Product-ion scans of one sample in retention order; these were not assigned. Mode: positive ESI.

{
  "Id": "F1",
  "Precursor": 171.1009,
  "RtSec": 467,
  "mz_values": [84.960,94.074,97.070,111.083,115.031,122.021,128.987,129.959,129.977,130.010,131.929,144.993,147.980,149.943,155.088,155.990,165.010,168.059,171.101],
  "intensity_values": [5,8,12,22,11,8,6,8,7,18,7,6,4,7,9,9,8,7,100]
}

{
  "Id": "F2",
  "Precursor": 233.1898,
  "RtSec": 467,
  "mz_values": [115.980,131.975,132.935,139.008,147.117,150.935,160.997,175.044,191.026,195.104,201.129,206.908,210.960,211.055,214.142,217.179,218.166,221.232,233.193],
  "intensity_values": [9,13,10,27,8,10,9,11,4,13,8,8,7,3,11,6,6,9,100]
}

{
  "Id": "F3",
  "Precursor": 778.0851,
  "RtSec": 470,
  "mz_values": [126.056,146.986,182.987,184.070,188.954,220.966,222.880,225.916,277.083,321.029,323.826,330.095,338.857,357.819,398.991,419.989,434.901,446.891,461.033,485.030,488.710,507.924,570.475,597.485,621.145,624.840,655.033,658.739,664.848,668.063,681.101,692.841,693.989,707.971,736.034,760.054],
  "intensity_values": [14,9,10,10,12,10,15,11,9,12,9,13,14,10,11,12,9,11,12,13,9,9,11,13,11,15,10,10,9,13,13,9,100,13,20,11]
}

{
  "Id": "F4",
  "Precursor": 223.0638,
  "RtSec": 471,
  "mz_values": [76.960,84.963,101.953,107.084,119.002,123.054,134.099,135.045,136.015,138.969,140.983,149.026,149.981,150.974,151.024,155.019,159.962,161.135,164.983,170.953,174.994,177.059,179.007,179.119,181.087,182.979,184.990,186.985,191.996,192.995,196.034,200.965,204.087,207.033,209.013,223.063],
  "intensity_values": [40,50,64,30,46,29,35,34,50,41,29,31,55,39,52,38,41,44,56,36,48,85,43,26,36,41,49,46,38,48,46,100,40,76,67,79]
}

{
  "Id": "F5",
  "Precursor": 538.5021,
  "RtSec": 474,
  "mz_values": [123.045,135.002,141.012,148.076,165.085,217.120,223.131,228.921,237.109,243.136,248.914,252.909,265.252,269.039,276.034,292.984,297.138,318.013,321.929,334.906,373.034,377.010,392.962,406.887,411.938,429.991,433.952,451.500,452.491,464.960,498.496,499.000,507.498,508.001,518.132,532.888],
  "intensity_values": [13,15,14,18,16,15,17,18,17,15,13,14,14,13,13,13,14,22,27,21,16,13,16,18,13,15,13,19,15,13,43,19,100,34,16,15]
}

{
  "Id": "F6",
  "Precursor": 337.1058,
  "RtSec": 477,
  "mz_values": [121.099,125.093,131.931,143.000,195.028,207.032,211.980,217.077,222.945,241.061,255.015,255.285,255.893,257.870,260.969,265.056,277.164,279.115,281.173,299.054,319.289,325.976,331.041,333.906,335.184,335.214,337.104],
  "intensity_values": [6,9,7,10,15,10,3,8,13,10,9,3,5,6,8,6,6,6,10,12,5,5,5,4,15,9,100]
}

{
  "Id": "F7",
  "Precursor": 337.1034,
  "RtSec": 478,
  "mz_values": [83.083,112.992,119.072,138.095,149.019,160.993,163.154,166.999,168.974,194.912,195.032,220.873,221.112,222.902,231.056,235.021,235.067,242.064,244.900,248.057,255.132,257.152,271.999,276.873,279.003,281.122,299.964,300.904,310.963,313.206,322.222,332.213,334.979,335.179,335.234,337.105],
  "intensity_values": [9,6,8,10,8,12,8,11,9,7,9,10,17,8,6,8,3,11,8,8,5,5,11,8,9,7,3,6,8,9,6,8,9,16,7,100]
}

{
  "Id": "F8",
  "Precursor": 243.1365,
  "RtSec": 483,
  "mz_values": [109.102,111.082,113.964,136.993,145.100,157.987,171.015,173.990,175.109,176.143,183.099,186.097,198.137,203.144,238.056,243.140],
  "intensity_values": [10,10,4,7,6,7,8,11,3,6,5,8,10,6,8,100]
}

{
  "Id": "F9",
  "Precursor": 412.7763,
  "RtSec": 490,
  "mz_values": [82.031,86.098,139.037,154.942,165.021,165.089,178.854,199.060,231.017,243.987,254.921,268.902,273.169,275.079,281.061,283.119,296.945,305.210,320.256,321.202,325.155,328.976,337.202,338.210,339.083,339.104,352.831,355.209,357.093,357.155,367.943,368.838,370.848,371.167,372.042,373.170],
  "intensity_values": [38,28,18,24,22,25,25,21,24,25,31,22,24,20,30,24,20,33,18,29,23,24,100,22,27,23,28,30,21,23,24,22,33,67,19,18]
}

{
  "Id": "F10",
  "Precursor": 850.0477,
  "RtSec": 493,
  "mz_values": [164.957,175.951,184.075,215.031,224.933,224.976,227.931,246.917,267.107,280.895,320.968,325.162,340.008,343.197,445.129,454.955,486.209,539.037,540.263,543.954,552.028,563.946,582.224,589.566,675.984,693.993,695.985,718.747,782.990,807.877,808.000,808.073,808.998,810.014,845.497,850.040],
  "intensity_values": [4,5,7,5,5,4,5,4,4,4,4,4,4,4,4,4,4,4,4,4,4,5,4,4,13,4,6,4,4,5,100,4,20,6,4,10]
}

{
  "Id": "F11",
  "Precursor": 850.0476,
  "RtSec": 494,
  "mz_values": [123.083,134.954,173.081,185.066,188.074,196.029,212.915,228.912,245.938,253.013,328.960,357.954,359.948,366.218,367.923,379.066,391.944,403.972,405.000,438.031,452.940,454.932,454.998,471.922,523.959,625.450,635.976,655.975,675.982,791.508,807.743,807.999,808.899,808.998,809.993,840.995],
  "intensity_values": [4,4,5,5,5,4,7,6,5,5,5,4,4,4,6,4,4,5,4,4,5,6,5,5,5,5,4,5,13,5,5,100,4,35,8,4]
}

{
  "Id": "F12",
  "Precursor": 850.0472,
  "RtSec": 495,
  "mz_values": [122.992,123.941,125.061,135.048,174.877,177.917,196.001,212.922,214.162,227.924,232.922,237.030,238.951,245.936,247.933,248.921,266.941,299.926,308.967,318.929,319.935,358.102,363.224,371.183,383.153,388.988,412.797,431.948,436.971,454.920,618.853,675.979,711.968,787.807,808.003,808.997],
  "intensity_values": [4,5,5,6,7,5,4,5,4,13,4,4,4,5,4,10,4,5,4,4,4,5,4,5,4,4,4,7,5,4,4,12,4,7,100,26]
}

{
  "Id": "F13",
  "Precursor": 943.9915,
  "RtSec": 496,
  "mz_values": [184.084,191.035,238.959,247.079,280.873,280.980,285.100,292.842,320.044,355.179,368.985,395.088,401.245,413.180,424.993,434.001,447.438,459.051,465.107,478.351,489.940,580.951,610.784,622.063,637.862,703.781,704.728,734.984,752.709,776.993,781.348,819.066,836.924,856.062,857.235,943.988],
  "intensity_values": [15,21,14,16,14,18,19,21,17,18,17,15,12,16,17,15,20,24,13,14,19,19,16,23,20,16,13,15,19,13,13,15,13,22,22,100]
}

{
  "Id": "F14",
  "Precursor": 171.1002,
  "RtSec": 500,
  "mz_values": [81.070,88.955,102.940,125.108,126.992,129.937,131.933,138.980,139.079,149.943,155.974,155.998,165.011,171.101],
  "intensity_values": [10,11,5,8,9,6,13,9,9,11,5,10,17,100]
}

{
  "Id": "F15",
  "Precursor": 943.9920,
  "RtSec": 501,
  "mz_values": [82.946,121.106,155.009,166.030,237.081,264.956,295.144,311.060,316.781,347.168,372.172,381.987,400.875,435.239,461.801,495.146,504.331,544.200,583.984,603.874,610.372,629.885,633.072,637.230,650.864,681.905,698.436,699.454,757.142,821.487,844.129,887.117,895.966,899.576,918.083,943.994],
  "intensity_values": [11,18,14,13,14,16,13,11,10,12,11,14,12,15,13,11,10,12,11,15,12,14,13,10,11,11,11,11,13,11,11,10,13,10,10,100]
}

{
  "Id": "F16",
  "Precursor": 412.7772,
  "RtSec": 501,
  "mz_values": [80.949,83.026,86.094,124.997,137.010,139.010,139.076,140.073,163.015,168.890,169.019,187.989,196.923,231.034,237.114,263.028,266.814,271.151,277.176,287.953,312.252,319.207,320.039,320.196,337.206,338.206,340.200,349.228,355.214,359.141,365.247,370.103,375.258,377.970,397.228,411.194],
  "intensity_values": [12,15,42,14,18,14,14,15,12,13,19,22,18,16,15,17,12,23,17,14,14,15,13,16,100,45,13,13,34,16,18,14,15,18,13,26]
}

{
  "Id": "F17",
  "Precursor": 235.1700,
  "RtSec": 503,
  "mz_values": [86.097,123.045,131.086,135.083,159.017,161.999,168.943,176.974,179.109,180.111,181.036,183.020,190.083,194.943,198.967,235.169],
  "intensity_values": [8,5,4,5,10,10,6,4,12,5,9,8,7,5,6,100]
}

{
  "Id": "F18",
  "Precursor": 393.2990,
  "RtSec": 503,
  "mz_values": [84.961,95.018,109.099,119.050,139.029,158.001,167.006,189.044,194.889,202.956,207.028,220.963,223.086,225.038,226.932,235.122,277.002,287.095,296.911,302.941,308.942,316.115,317.953,329.091,329.851,330.867,333.207,334.118,337.105,341.013,341.259,393.298],
  "intensity_values": [9,20,8,11,5,6,9,9,8,7,6,8,6,9,7,5,9,12,7,4,12,10,6,8,8,6,4,4,6,9,10,100]
}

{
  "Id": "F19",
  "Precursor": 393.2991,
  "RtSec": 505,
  "mz_values": [123.087,139.003,139.960,149.034,174.926,178.099,194.051,221.088,234.928,235.970,238.975,255.022,264.852,267.167,267.994,303.174,316.908,317.016,329.182,331.222,337.048,337.167,338.912,340.007,343.131,352.952,353.840,354.293,356.998,366.964,367.025,370.325,376.131,383.132,391.213,393.297],
  "intensity_values": [16,11,19,10,14,14,10,13,9,8,8,13,14,11,16,8,13,13,12,17,12,11,10,15,13,14,10,9,13,18,12,7,19,9,11,100]
}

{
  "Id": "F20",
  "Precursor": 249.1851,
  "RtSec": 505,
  "mz_values": [90.979,128.987,131.003,133.099,137.061,143.004,157.018,165.089,167.023,171.013,180.935,188.073,191.081,192.892,193.122,194.126,203.002,213.140,213.857,245.112,249.185],
  "intensity_values": [11,9,8,6,6,6,7,9,6,8,7,11,7,11,13,8,15,12,12,5,100]
}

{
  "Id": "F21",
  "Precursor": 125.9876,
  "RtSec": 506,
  "mz_values": [81.072,84.961,92.027,95.017,102.970,115.961,116.974,120.980,124.082,125.984],
  "intensity_values": [8,100,9,8,4,8,5,14,3,8]
}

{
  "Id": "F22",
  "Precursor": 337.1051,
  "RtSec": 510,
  "mz_values": [97.074,118.991,121.102,125.021,125.137,135.120,161.986,185.962,214.873,225.059,250.192,254.065,254.283,254.864,267.091,295.167,318.210,319.934,320.325,331.216,335.225,337.105],
  "intensity_values": [11,9,15,12,10,9,15,4,12,12,12,15,10,8,6,6,9,16,8,14,25,100]
}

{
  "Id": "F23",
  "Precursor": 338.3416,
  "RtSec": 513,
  "mz_values": [80.952,93.067,97.099,99.116,114.093,124.044,125.096,138.097,139.038,159.042,164.064,179.075,195.006,212.238,218.865,235.140,240.227,253.005,262.893,265.253,278.192,278.792,280.874,284.975,292.973,293.101,297.012,299.110,299.161,303.034,321.311,336.194,338.341],
  "intensity_values": [22,19,19,19,19,20,22,19,15,14,11,28,14,28,17,18,18,17,19,18,30,15,10,13,6,13,18,16,16,14,23,22,100]
}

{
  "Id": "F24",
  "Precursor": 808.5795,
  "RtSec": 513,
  "mz_values": [86.098,91.055,96.090,104.109,146.985,184.047,184.072,185.087,209.077,265.273,313.125,361.005,366.173,375.065,385.187,390.017,395.844,437.186,463.864,507.360,523.217,528.954,552.314,560.581,574.524,588.084,603.534,611.774,620.439,626.509,664.494,696.799,747.270,772.558,805.562,808.582],
  "intensity_values": [10,8,11,9,23,9,100,10,9,11,7,7,7,9,9,11,9,8,6,7,7,6,8,7,10,7,8,7,10,7,7,7,7,12,8,37]
}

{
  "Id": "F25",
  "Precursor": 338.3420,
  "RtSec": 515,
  "mz_values": [77.005,83.085,99.119,99.990,111.079,127.113,128.106,135.118,137.135,139.009,149.131,153.052,153.126,156.141,158.925,163.147,165.181,172.950,177.171,184.074,198.190,205.162,212.170,230.950,241.243,249.186,277.098,278.094,279.161,282.295,300.958,303.307,317.300,318.212,321.316,338.339],
  "intensity_values": [6,13,7,6,6,6,6,6,10,7,7,6,6,6,7,7,7,6,7,8,11,6,7,6,6,7,6,8,6,6,6,9,8,8,19,100]
}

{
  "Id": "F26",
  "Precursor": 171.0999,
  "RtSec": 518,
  "mz_values": [110.976,111.081,112.048,115.949,125.083,128.952,131.928,132.005,145.966,147.944,171.100],
  "intensity_values": [10,7,8,8,8,7,6,5,8,5,100]
}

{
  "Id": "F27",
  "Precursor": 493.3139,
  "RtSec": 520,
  "mz_values": [104.115,124.999,135.114,136.919,142.061,156.076,207.033,209.072,219.181,226.939,229.975,258.980,269.235,287.142,320.204,330.124,330.744,333.690,335.257,336.137,374.801,400.997,412.788,419.225,419.462,429.118,431.004,431.173,449.048,449.489,476.224,478.836,482.660,491.257,491.299,493.314],
  "intensity_values": [2,2,2,2,4,2,2,3,2,2,2,3,2,2,2,5,2,2,2,2,2,2,3,2,3,3,2,2,2,3,3,2,2,2,3,100]
}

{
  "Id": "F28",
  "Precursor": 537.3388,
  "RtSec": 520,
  "mz_values": [80.948,82.073,133.091,153.034,154.942,163.012,171.056,183.107,193.020,194.967,212.072,226.965,240.110,263.092,312.855,313.908,321.201,328.122,341.804,344.955,345.157,352.874,358.831,368.979,376.292,392.457,397.284,397.815,408.161,417.307,423.259,427.961,453.078,498.497,517.084,537.338],
  "intensity_values": [10,10,12,10,8,9,11,13,11,14,9,9,15,9,9,12,9,9,9,10,8,8,8,9,9,9,9,11,11,11,10,9,10,26,10,100]
}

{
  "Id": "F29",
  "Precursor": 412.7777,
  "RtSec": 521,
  "mz_values": [118.919,119.085,129.957,165.039,166.027,175.028,181.030,184.160,192.887,225.111,231.148,257.193,262.985,271.247,294.222,295.190,310.059,317.064,319.199,320.205,332.214,337.203,338.203,339.217,341.240,342.104,345.219,355.215,365.241,378.192,383.000,384.217,386.936,392.833,394.317,411.224],
  "intensity_values": [9,8,7,13,10,11,13,8,8,8,9,10,10,12,13,9,11,10,31,22,10,100,19,21,16,10,8,23,8,8,11,8,8,10,15,8]
}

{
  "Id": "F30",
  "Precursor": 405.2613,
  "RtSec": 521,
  "mz_values": [123.078,127.036,137.096,160.990,167.054,171.064,174.070,175.097,190.885,193.086,222.825,263.256,264.263,273.069,275.042,282.870,283.053,285.146,300.192,309.138,319.195,325.158,326.291,330.218,335.159,335.310,339.219,339.905,347.188,356.990,359.160,374.443,379.894,384.780,403.239,405.261],
  "intensity_values": [8,11,5,9,5,9,8,5,6,5,5,6,3,7,8,6,8,8,8,12,6,11,8,8,5,8,5,4,6,5,6,6,4,3,5,100]
}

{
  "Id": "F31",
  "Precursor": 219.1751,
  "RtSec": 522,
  "mz_values": [106.029,119.089,133.107,135.088,139.004,149.015,161.011,161.140,163.115,165.015,176.931,177.002,177.026,177.961,193.972,194.906,197.009,198.152,203.122,203.144,217.095,219.176],
  "intensity_values": [7,8,6,6,6,12,7,5,7,10,8,9,9,7,4,8,9,7,4,4,10,100]
}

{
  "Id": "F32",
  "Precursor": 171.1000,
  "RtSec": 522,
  "mz_values": [83.073,88.954,90.905,110.984,125.095,128.988,129.981,130.973,131.930,149.939,153.052,153.089,153.131,165.005,167.949,169.119,171.099],
  "intensity_values": [12,13,13,12,4,12,11,7,16,9,4,16,10,9,9,10,100]
}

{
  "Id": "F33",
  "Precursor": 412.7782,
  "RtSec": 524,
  "mz_values": [125.001,144.073,153.089,159.117,173.008,175.030,181.029,188.957,193.014,240.032,245.134,268.037,281.139,302.976,311.989,319.198,320.199,334.042,337.204,338.207,339.217,340.217,341.183,341.247,342.201,343.704,346.974,348.951,355.214,357.226,359.245,362.230,371.166,379.146,411.095,412.773],
  "intensity_values": [5,6,4,5,5,4,5,5,4,6,7,4,6,5,6,6,10,5,100,9,5,6,5,7,8,5,4,5,7,6,5,5,8,5,6,11]
}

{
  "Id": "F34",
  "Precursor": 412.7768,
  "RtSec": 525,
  "mz_values": [86.097,101.005,119.017,123.043,124.997,125.017,163.012,166.032,195.096,225.074,236.869,239.144,265.022,283.115,305.121,313.197,316.801,320.205,329.139,337.202,338.209,340.226,341.233,343.220,344.888,355.108,355.216,356.228,358.240,359.053,365.012,371.172,373.152,387.284,410.253,412.777],
  "intensity_values": [14,12,13,13,8,9,9,9,10,13,14,19,11,8,9,12,11,12,10,100,73,11,27,22,9,12,37,13,12,10,8,10,9,9,9,10]
}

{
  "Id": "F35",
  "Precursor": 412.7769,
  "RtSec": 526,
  "mz_values": [81.073,86.098,116.984,119.085,131.001,136.933,141.091,163.016,181.113,184.080,194.840,220.938,235.988,266.841,284.952,287.891,295.090,295.181,310.952,313.209,319.196,331.213,337.202,338.206,339.214,340.191,341.241,342.241,343.192,345.216,353.161,359.246,360.199,361.253,368.358,371.161],
  "intensity_values": [15,25,20,10,11,13,19,20,14,19,16,14,18,16,11,15,12,18,16,15,17,10,100,58,10,14,15,14,14,13,11,14,12,15,24,15]
}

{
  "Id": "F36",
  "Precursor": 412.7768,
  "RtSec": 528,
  "mz_values": [131.001,132.004,147.118,158.878,181.026,188.958,225.117,236.077,241.056,246.905,253.961,262.064,274.119,278.971,297.129,319.195,320.198,323.134,323.224,323.301,337.205,338.201,339.221,340.216,355.217,356.220,359.240,361.208,380.267,383.235,397.111,401.035,409.939,411.094,411.203,412.780],
  "intensity_values": [9,7,8,9,8,7,9,9,12,8,10,7,7,6,6,35,19,7,11,8,100,21,27,7,12,14,13,8,7,7,9,9,7,8,10,13]
}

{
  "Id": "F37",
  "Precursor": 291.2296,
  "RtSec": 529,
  "mz_values": [101.060,107.977,115.076,134.041,145.851,149.010,155.011,179.032,183.113,205.073,209.012,226.017,233.157,255.019,268.977,273.128,291.229],
  "intensity_values": [13,12,13,12,4,11,13,8,10,7,7,8,9,16,5,12,100]
}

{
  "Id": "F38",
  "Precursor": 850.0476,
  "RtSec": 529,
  "mz_values": [132.997,154.997,184.077,208.928,212.916,225.935,228.907,234.893,234.963,239.963,245.934,247.932,248.912,257.001,293.922,299.934,304.945,310.874,337.271,338.794,370.984,384.266,504.350,521.949,541.970,543.952,563.977,564.962,637.281,675.974,684.116,761.065,808.006,809.000,811.871,850.044],
  "intensity_values": [6,8,10,4,8,4,9,4,7,5,18,4,9,5,4,13,4,6,4,4,4,5,5,4,4,4,4,5,4,17,4,4,100,12,5,15]
}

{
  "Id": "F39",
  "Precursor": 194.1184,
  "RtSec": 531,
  "mz_values": [87.046,106.035,107.087,108.049,128.106,133.981,135.043,136.048,138.067,151.947,173.965,194.121],
  "intensity_values": [11,9,12,12,11,8,32,10,17,11,13,100]
}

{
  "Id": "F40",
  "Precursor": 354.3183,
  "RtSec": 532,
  "mz_values": [75.028,77.006,87.064,99.066,121.063,129.077,131.003,137.055,139.076,147.090,169.876,181.086,184.991,225.024,237.149,254.191,254.230,258.083,269.057,283.248,286.955,287.959,308.814,311.152,312.983,313.298,314.289,330.871,331.215,331.305,332.311,349.308,349.923,350.326,352.126,354.316],
  "intensity_values": [9,10,10,8,9,7,6,7,9,11,10,8,8,6,8,9,8,9,13,11,10,8,11,6,8,30,11,11,12,100,8,7,8,7,8,45]
}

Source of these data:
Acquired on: maXis 4G
Run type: blank
Data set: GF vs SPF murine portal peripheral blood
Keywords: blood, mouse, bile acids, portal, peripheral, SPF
